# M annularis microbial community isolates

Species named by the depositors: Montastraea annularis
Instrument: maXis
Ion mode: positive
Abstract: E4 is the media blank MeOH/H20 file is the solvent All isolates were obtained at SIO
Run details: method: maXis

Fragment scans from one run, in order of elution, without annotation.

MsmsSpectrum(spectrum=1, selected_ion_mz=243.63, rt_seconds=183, ms2=[(143.05, 64), (165.02, 66), (172.06, 71), (177.99, 66), (180.63, 70), (184.02, 66), (186.92, 64), (189.13, 81), (191.64, 77), (191.93, 66), (199.07, 66), (199.50, 66), (200.11, 70), (200.64, 70), (200.97, 70), (201.16, 80), (201.45, 86), (209.01, 70), (209.99, 67), (210.93, 86), (221.04, 71), (229.64, 74), (229.95, 80), (230.58, 80), (231.09, 70), (231.50, 76), (239.95, 100), (240.94, 76)])

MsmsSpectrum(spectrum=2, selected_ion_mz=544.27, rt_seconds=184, ms2=[(249.04, 33), (322.62, 39), (329.87, 38), (377.23, 40), (381.78, 34), (412.85, 38), (426.87, 35), (433.94, 33), (447.86, 48), (453.92, 40), (458.14, 35), (464.87, 33), (466.60, 46), (470.48, 43), (477.27, 36), (487.33, 38), (489.99, 43), (498.50, 37), (498.86, 35), (498.99, 43), (502.97, 35), (503.37, 32), (507.49, 98), (508.01, 35), (512.77, 35), (523.49, 34), (544.26, 100), (544.35, 48)])

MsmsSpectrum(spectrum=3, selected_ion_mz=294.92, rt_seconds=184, ms2=[(125.57, 51), (176.93, 55), (191.96, 61), (202.26, 54), (217.96, 54), (234.98, 60), (235.95, 62), (237.93, 50), (243.09, 58), (243.63, 52), (247.91, 66), (249.93, 58), (250.93, 58), (261.65, 61), (264.42, 57), (269.92, 71), (270.02, 50), (271.91, 100), (273.96, 66), (275.49, 58), (275.98, 65), (277.12, 66), (279.93, 66), (290.13, 52), (290.36, 50), (292.43, 55), (293.13, 51), (293.18, 51)])

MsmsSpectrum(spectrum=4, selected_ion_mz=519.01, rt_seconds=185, ms2=[(148.00, 89), (148.69, 28), (178.08, 23), (242.23, 23), (262.92, 30), (268.89, 27), (298.57, 23), (302.20, 21), (327.60, 25), (379.26, 21), (394.31, 22), (401.83, 28), (405.34, 21), (414.58, 26), (416.84, 22), (420.47, 25), (457.08, 27), (468.71, 26), (474.80, 23), (478.04, 26), (485.72, 25), (487.28, 22), (489.69, 22), (494.82, 26), (498.49, 37), (498.98, 23), (504.27, 100), (517.29, 21)])

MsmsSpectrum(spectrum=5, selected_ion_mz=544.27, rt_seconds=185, ms2=[(117.35, 8), (237.52, 9), (283.81, 10), (302.92, 10), (313.88, 10), (320.92, 12), (335.37, 8), (350.87, 8), (368.21, 8), (368.89, 17), (395.49, 8), (428.85, 11), (447.88, 8), (464.87, 12), (468.81, 8), (480.50, 10), (494.79, 9), (498.48, 13), (498.53, 8), (499.00, 14), (503.48, 8), (507.49, 9), (508.01, 11), (523.28, 8), (524.26, 12), (530.83, 10), (542.25, 10), (544.27, 100)])

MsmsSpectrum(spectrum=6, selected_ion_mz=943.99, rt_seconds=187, ms2=[(166.15, 19), (450.07, 14), (451.29, 11), (512.87, 12), (544.26, 14), (609.26, 17), (623.97, 26), (638.16, 19), (647.72, 22), (686.18, 13), (708.38, 18), (721.17, 19), (750.17, 17), (753.57, 12), (755.57, 14), (771.65, 12), (777.61, 8), (805.66, 19), (805.74, 9), (811.64, 14), (834.14, 21), (854.79, 13), (866.44, 17), (895.08, 15), (900.98, 18), (925.64, 12), (941.51, 15), (943.99, 100)])

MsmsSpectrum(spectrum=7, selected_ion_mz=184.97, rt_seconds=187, ms2=[(97.97, 75), (104.67, 38), (104.96, 34), (107.96, 34), (113.97, 43), (115.97, 41), (124.57, 35), (124.97, 68), (131.00, 40), (132.48, 43), (133.07, 32), (133.98, 100), (142.99, 62), (144.00, 61), (145.11, 31), (145.96, 35), (146.77, 36), (156.97, 33), (165.96, 39), (172.68, 32), (172.97, 98), (173.49, 38), (175.47, 32), (180.57, 34), (182.48, 38), (184.97, 90), (185.04, 32), (185.10, 61)])

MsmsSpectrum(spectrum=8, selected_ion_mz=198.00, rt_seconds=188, ms2=[(95.86, 32), (108.94, 28), (113.95, 28), (120.95, 89), (134.94, 28), (138.96, 28), (141.16, 27), (143.95, 32), (152.95, 35), (155.98, 28), (156.97, 56), (157.98, 27), (158.00, 56), (158.97, 27), (163.13, 31), (168.61, 33), (172.98, 33), (174.98, 100), (175.97, 30), (176.98, 28), (179.99, 57), (180.95, 86), (184.97, 31), (185.96, 36), (191.11, 30), (192.98, 27), (194.91, 26), (198.00, 65)])

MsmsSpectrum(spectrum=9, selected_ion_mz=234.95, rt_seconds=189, ms2=[(130.66, 14), (130.93, 16), (134.99, 19), (142.92, 15), (147.93, 16), (157.94, 18), (161.05, 14), (166.97, 15), (177.09, 16), (193.94, 14), (195.95, 20), (196.59, 16), (196.91, 14), (198.95, 14), (200.95, 15), (203.42, 16), (207.08, 17), (209.95, 19), (210.11, 14), (212.47, 16), (213.94, 14), (214.11, 14), (214.54, 16), (214.91, 14), (232.97, 16), (234.95, 100), (234.99, 15), (235.21, 14)])

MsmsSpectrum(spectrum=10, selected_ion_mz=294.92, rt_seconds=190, ms2=[(101.95, 34), (130.08, 38), (134.95, 37), (158.93, 37), (177.10, 42), (198.95, 40), (205.91, 37), (221.93, 39), (230.95, 54), (231.93, 53), (232.43, 37), (237.10, 37), (241.41, 40), (247.65, 51), (251.92, 49), (251.99, 36), (256.13, 40), (259.10, 40), (260.92, 100), (261.42, 35), (269.64, 56), (270.43, 46), (278.91, 35), (282.46, 50), (282.50, 38), (283.91, 55), (288.92, 40), (294.93, 63)])

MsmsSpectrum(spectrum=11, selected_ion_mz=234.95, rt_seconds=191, ms2=[(118.43, 35), (140.98, 35), (142.82, 35), (151.08, 38), (158.93, 53), (167.05, 46), (168.93, 62), (175.48, 43), (177.01, 43), (178.90, 45), (182.94, 43), (183.77, 48), (191.94, 51), (192.08, 38), (199.47, 45), (200.94, 40), (201.95, 44), (208.92, 40), (209.95, 43), (210.77, 47), (211.10, 37), (212.94, 49), (216.94, 69), (217.94, 62), (218.94, 37), (232.93, 100), (234.95, 79), (235.15, 71)])

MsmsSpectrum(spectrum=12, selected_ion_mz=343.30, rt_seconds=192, ms2=[(95.08, 13), (153.84, 15), (183.17, 13), (197.08, 14), (214.10, 14), (221.89, 12), (235.06, 13), (240.23, 100), (241.24, 57), (242.25, 14), (256.87, 11), (258.95, 15), (279.93, 16), (289.39, 14), (295.20, 14), (296.22, 17), (297.90, 16), (299.16, 14), (302.01, 16), (317.64, 13), (318.85, 15), (320.88, 13), (321.94, 13), (329.89, 14), (331.39, 12), (341.11, 12), (341.26, 17), (343.31, 34)])
